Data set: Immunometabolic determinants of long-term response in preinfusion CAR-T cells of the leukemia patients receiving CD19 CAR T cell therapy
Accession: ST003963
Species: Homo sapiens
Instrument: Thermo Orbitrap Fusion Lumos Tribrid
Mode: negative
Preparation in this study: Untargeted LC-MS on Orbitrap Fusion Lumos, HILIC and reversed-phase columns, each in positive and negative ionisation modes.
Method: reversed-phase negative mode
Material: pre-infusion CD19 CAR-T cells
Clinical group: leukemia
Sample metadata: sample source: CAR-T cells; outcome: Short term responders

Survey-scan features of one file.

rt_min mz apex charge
10.68 499.041 5.6e4 -
10.68 100.937 5.4e4 -
10.68 443.034 5.3e4 -
10.68 562.996 5.3e4 -
10.68 513.037 5.2e4 -
10.69 146.966 4.3e5 -
10.69 202.103 3.9e5 -
10.69 202.050 2.4e5 -
10.69 808.313 2.2e5 -
10.69 201.352 1.9e5 -
10.69 202.809 1.7e5 -
10.69 201.999 1.5e5 -
10.69 202.109 1.4e5 -
10.69 116.933 7.6e4 -
10.69 693.037 7.2e4 -
10.69 541.032 7.2e4 -
10.69 201.000 5.7e4 -
10.69 555.029 5.1e4 -
10.71 200.861 2.4e5 -
10.71 629.025 1.4e5 -
10.71 633.037 1.2e5 -
10.71 575.016 1.0e5 -
10.71 316.986 9.7e4 -
10.71 589.033 8.0e4 -
10.71 230.988 7.0e4 -
10.71 344.981 5.7e4 -
10.71 254.988 5.4e4 -
10.72 201.686 2.3e5 -
10.72 601.031 1.5e5 -
10.72 458.990 1.4e5 -
10.72 607.023 7.8e4 -
10.72 116.996 7.3e4 -
10.72 639.030 7.2e4 -
10.72 573.020 7.0e4 -
10.72 236.996 6.4e4 -
10.72 191.108 5.6e4 -
10.72 204.988 5.5e4 -
10.72 224.997 5.3e4 -
10.77 312.837 2.0e5 -
10.77 545.026 9.9e4 -
10.77 808.286 9.7e4 -
10.77 201.907 8.2e4 -
10.77 327.008 5.9e4 -
10.77 222.841 5.3e4 -
10.78 202.031 8.2e4 -
10.78 639.030 5.5e4 -
10.82 555.009 1.8e5 -
10.82 563.016 1.2e5 -
10.82 585.019 9.3e4 -
10.82 643.041 8.4e4 -
10.82 657.021 8.2e4 -
10.82 561.019 7.0e4 -
10.82 378.984 6.6e4 -
10.82 368.980 6.4e4 -
10.82 645.021 5.8e4 -
10.82 627.030 5.8e4 -
10.83 201.352 1.6e5 -
10.83 473.284 6.3e4 -
10.83 394.978 5.6e4 -
10.90 591.010 5.4e4 -
10.90 627.008 5.1e4 -
10.91 118.924 1.4e5 -
10.92 201.352 1.4e5 -
10.92 457.227 8.2e4 -
10.94 202.052 3.1e5 -
10.94 499.004 1.4e5 -
10.94 808.287 1.2e5 -
10.94 201.072 1.2e5 -
10.94 424.987 1.0e5 -
10.94 178.292 8.0e4 -
10.94 426.984 7.6e4 -
10.94 547.003 7.4e4 -
10.94 454.978 5.2e4 -
10.94 201.682 2.4e5 -
10.94 202.109 2.3e5 -
10.94 661.032 1.0e5 -
10.94 617.026 7.1e4 -
10.94 709.033 5.6e4 -
10.94 205.009 5.5e4 -
10.94 462.985 5.4e4 -
10.95 202.474 3.4e5 -
10.95 202.102 3.1e5 -
10.98 808.313 1.4e5 -
10.99 202.112 1.2e5 -
11.03 657.021 5.4e4 -
11.05 202.109 1.7e5 -
11.06 615.010 1.4e5 -
11.06 587.015 1.4e5 -
11.06 651.027 1.3e5 -
11.06 583.003 1.3e5 -
11.06 518.990 1.2e5 -
11.06 637.012 1.1e5 -
11.06 202.116 9.4e4 -
11.06 711.028 9.3e4 -
11.06 485.274 8.8e4 -
11.06 595.023 8.6e4 -
11.06 683.033 8.5e4 -
11.06 679.023 8.5e4 -
11.06 625.013 7.7e4 -
11.06 392.981 7.3e4 -
11.06 743.034 7.2e4 -
11.06 621.001 6.5e4 -
11.06 452.981 6.0e4 -
11.06 579.009 6.0e4 -
11.06 235.000 6.0e4 -
11.06 631.003 5.8e4 -
11.06 254.988 5.6e4 -
11.06 552.993 5.5e4 -
11.06 199.024 5.4e4 -
11.06 230.987 5.2e4 -
11.06 533.044 5.1e4 -
11.07 725.043 5.9e4 -
11.07 236.996 5.9e4 -
11.08 619.021 1.4e5 -
11.08 647.016 1.2e5 -
11.08 697.048 6.1e4 -
11.08 779.051 5.1e4 -
11.10 571.023 5.1e4 -
11.10 808.286 1.2e5 -
11.10 627.030 5.9e4 -
11.12 202.106 3.3e5 -
11.12 202.473 2.9e5 -
11.12 235.927 5.7e4 -
11.12 649.034 5.1e4 -
11.13 657.022 5.8e4 -
11.15 202.045 1.9e5 -
11.16 808.313 1.4e5 -
11.16 599.016 6.0e4 -
11.16 609.020 5.2e4 -
11.22 202.103 2.8e5 -
11.22 202.039 1.8e5 -
11.22 201.999 1.3e5 -
11.25 202.052 1.2e5 -
11.30 101.934 3.4e5 1
11.31 202.103 2.2e5 -
11.31 202.109 1.3e5 -
11.33 202.050 2.4e5 -
11.34 202.099 3.8e5 -
11.34 115.924 5.3e4 -
11.35 202.106 1.2e5 -
11.36 201.352 1.6e5 -
11.36 202.810 1.5e5 -
11.40 808.286 1.1e5 -
11.40 797.043 6.1e4 -
11.40 677.028 5.9e4 -
11.40 661.034 5.3e4 -
11.44 202.058 3.1e5 -
11.46 202.046 1.5e5 -
11.51 701.025 9.0e4 -
11.51 379.216 5.7e4 -
11.53 194.907 1.6e5 -
11.53 427.235 1.1e5 -
11.53 600.994 5.1e4 -
11.55 202.048 1.5e5 -
11.55 229.901 2.3e5 -
11.56 633.001 7.3e4 -
11.56 733.032 7.2e4 -
11.57 669.019 8.5e4 -
11.57 579.010 8.0e4 -
11.57 695.016 7.8e4 -
11.57 593.007 7.7e4 -
11.57 765.035 7.5e4 -
11.57 783.026 7.5e4 -
11.57 751.021 7.2e4 -
11.57 552.994 7.2e4 -
11.57 635.016 6.9e4 -
11.57 265.148 6.6e4 -
11.57 747.010 6.2e4 -
11.57 825.037 5.6e4 -
11.57 597.000 5.4e4 -
11.57 466.979 5.3e4 -
11.57 568.988 5.1e4 -
11.57 462.985 5.1e4 -
11.59 808.313 1.9e5 -
11.59 202.039 1.8e5 -
11.59 202.109 1.3e5 -
11.59 663.012 6.6e4 -
11.59 128.036 5.8e4 -
11.59 397.031 5.6e4 -
11.59 685.013 5.4e4 -
11.59 178.293 5.2e4 -
11.62 114.934 2.4e5 -
11.62 185.912 1.4e5 -
11.62 729.020 9.5e4 -
11.62 811.022 8.2e4 -
11.62 829.012 6.0e4 -
11.62 789.020 5.8e4 -
11.62 617.006 5.4e4 -
11.62 551.016 5.1e4 -
11.63 655.003 7.7e4 -
11.66 201.687 2.4e5 -
11.66 201.999 1.5e5 -
11.67 379.216 7.0e4 -
11.67 843.026 6.5e4 -
11.67 566.991 6.0e4 -
11.67 255.027 5.4e4 -
11.67 558.984 5.3e4 -
11.68 769.013 7.6e4 -
11.68 600.994 5.9e4 -
11.68 576.994 5.7e4 -
11.69 245.895 6.0e4 -
11.70 369.037 5.2e4 -
11.71 579.011 9.6e4 -
11.71 719.015 8.7e4 -
11.72 194.907 8.7e4 -
11.72 761.025 8.6e4 -
11.72 270.982 8.2e4 -
11.75 331.022 8.9e4 -
11.76 495.030 2.1e5 -
11.76 297.018 1.0e5 -
11.76 120.991 9.7e4 -
11.76 454.980 7.7e4 -
11.77 243.900 2.7e5 -
11.77 201.000 2.2e5 -
11.77 257.006 2.0e5 -
11.77 321.018 2.0e5 -
11.77 240.975 1.5e5 -
11.77 196.986 1.4e5 -
11.77 245.896 1.4e5 -
11.77 146.000 1.2e5 -
11.77 210.999 1.2e5 -
11.77 451.040 1.1e5 -
11.77 232.985 1.1e5 -
11.77 248.922 1.0e5 -
11.77 255.027 9.1e4 -
11.77 168.993 8.7e4 -
11.77 593.028 7.4e4 -
11.78 161.011 3.2e5 -
11.78 273.017 2.6e5 -
11.78 210.986 1.9e5 -
11.78 329.006 1.9e5 -
11.78 345.000 1.9e5 -
11.78 305.024 1.7e5 -
11.78 272.981 1.6e5 -
11.78 128.997 1.5e5 -
11.78 413.025 1.5e5 -
11.78 238.995 1.4e5 -
11.78 254.991 1.3e5 -
11.78 175.000 1.3e5 -
11.78 337.030 1.0e5 -
11.79 250.995 4.3e5 -
11.79 161.914 3.8e5 -
11.79 236.980 3.5e5 -
11.79 316.987 3.3e5 -
11.79 202.119 3.2e5 -
11.79 118.005 3.0e5 -
11.79 298.996 3.0e5 -
11.79 186.983 2.9e5 -
11.79 456.995 2.8e5 -
11.79 266.990 2.5e5 -
11.79 379.003 2.3e5 -
11.79 387.027 2.3e5 -
11.79 234.984 2.3e5 -
11.79 355.002 2.2e5 -
11.79 437.007 2.2e5 -
11.79 296.998 2.2e5 -
11.79 390.986 1.8e5 -
11.79 256.987 1.8e5 -
11.79 281.004 1.7e5 -
11.79 289.011 1.7e5 -
11.79 135.971 1.7e5 -
11.79 517.033 1.4e5 -
11.79 425.025 1.4e5 -
11.79 357.017 1.3e5 -
11.79 310.979 1.1e5 -
11.79 173.004 1.1e5 -
11.79 493.032 9.7e4 -
11.79 539.036 9.6e4 -
11.79 633.001 9.0e4 -
11.79 343.021 8.4e4 -
11.79 522.984 7.9e4 -
11.80 260.983 3.4e5 -
11.80 286.996 3.4e5 -
11.80 294.984 3.3e5 -
11.80 202.114 3.2e5 -
11.80 278.989 2.6e5 -
11.80 208.984 2.3e5 -
11.80 317.006 2.3e5 -
11.80 346.997 2.3e5 -
11.80 514.998 2.0e5 -
11.80 303.008 2.0e5 -
11.80 222.984 1.9e5 -
11.80 314.991 1.9e5 -
11.80 361.012 1.9e5 -
11.80 238.981 1.9e5 -
11.80 302.989 1.8e5 -
11.80 443.016 1.8e5 -
11.80 462.986 1.6e5 -
11.80 242.991 1.6e5 -
11.80 149.995 1.4e5 -
11.80 185.003 1.2e5 -
11.80 327.009 1.0e5 -
11.80 274.979 9.3e4 -
11.81 201.352 3.9e5 -
11.81 202.810 3.8e5 -
11.81 386.991 3.6e5 -
11.81 384.995 3.4e5 -
11.81 231.944 3.2e5 -
11.81 201.999 2.9e5 -
11.81 331.002 2.7e5 -
11.81 180.976 2.7e5 -
11.81 312.993 2.1e5 -
11.81 233.005 2.0e5 -
11.81 360.977 1.7e5 -
11.81 461.026 1.6e5 -
11.81 418.980 1.5e5 -
11.81 486.878 1.5e5 -
11.81 561.020 1.4e5 -
11.81 330.984 1.4e5 -
11.81 332.983 1.4e5 -
11.81 320.982 1.4e5 -
11.81 312.976 1.4e5 -
11.81 579.030 1.3e5 -
11.81 178.994 1.3e5 -
11.81 208.970 1.3e5 -
11.81 159.008 1.2e5 -
11.81 471.028 9.6e4 -
11.82 367.003 3.5e5 -
11.82 348.993 3.5e5 -
11.82 274.996 3.5e5 -
11.82 162.999 3.4e5 -
11.82 209.004 3.4e5 -
11.82 246.984 3.1e5 -
11.82 382.997 3.1e5 -
11.82 401.899 2.6e5 -
11.82 343.002 2.6e5 -
11.82 352.988 2.5e5 -
11.82 310.996 2.4e5 -
11.82 478.998 2.4e5 -
11.82 333.018 2.4e5 -
11.82 509.008 2.3e5 -
11.82 154.993 2.3e5 -
11.82 411.010 2.2e5 -
11.82 250.979 2.2e5 -
11.82 316.922 2.0e5 -
11.82 469.013 1.9e5 -
11.82 407.015 1.7e5 -
11.82 409.013 1.7e5 -
11.82 116.996 1.6e5 -
11.82 525.020 1.6e5 -
11.82 416.982 1.6e5 -
11.82 472.988 1.5e5 -
11.82 191.014 1.3e5 -
11.82 420.978 1.0e5 -
11.82 466.980 9.6e4 -
11.83 483.010 4.3e5 -
11.83 439.004 4.3e5 -
11.83 336.994 4.2e5 -
11.83 398.991 4.2e5 -
11.83 417.001 4.1e5 -
11.83 350.990 4.0e5 -
11.83 481.014 4.0e5 -
11.83 376.988 4.0e5 -
11.83 332.999 3.9e5 -
11.83 449.007 3.9e5 -
11.83 307.002 3.9e5 -
11.83 447.010 3.9e5 -
11.83 339.009 3.9e5 -
11.83 515.016 3.9e5 -
11.83 473.006 3.8e5 -
11.83 403.003 3.7e5 -
11.83 421.013 3.7e5 -
11.83 399.010 3.7e5 -
11.83 531.011 3.7e5 -
11.83 389.006 3.7e5 -
11.83 363.009 3.7e5 -
11.83 319.003 3.7e5 -
11.83 431.016 3.6e5 -
11.83 406.997 3.6e5 -
11.83 533.007 3.5e5 -
11.83 374.991 3.5e5 -
11.83 410.991 3.5e5 -
11.83 430.997 3.4e5 -
11.83 278.974 3.4e5 -
11.83 381.000 3.4e5 -
11.83 283.002 3.4e5 -
11.83 304.987 3.4e5 -
11.83 433.013 3.4e5 -
11.83 501.001 3.4e5 -
11.83 432.995 3.4e5 -
11.83 471.010 3.3e5 -
11.83 468.994 3.3e5 -
11.83 415.004 3.3e5 -
11.83 502.998 3.3e5 -
11.83 463.004 3.2e5 -
11.83 429.001 3.2e5 -
11.83 465.001 3.2e5 -
11.83 186.999 3.2e5 -
11.83 413.006 3.2e5 -
11.83 446.992 3.2e5 -
11.83 360.994 3.2e5 -
11.83 461.007 3.1e5 -
11.83 420.994 3.1e5 -
11.83 334.997 3.1e5 -
11.83 354.985 3.1e5 -
11.83 453.001 3.1e5 -
11.83 318.984 3.1e5 -
11.83 264.991 3.1e5 -
11.83 355.021 3.0e5 -
11.83 366.985 3.0e5 -
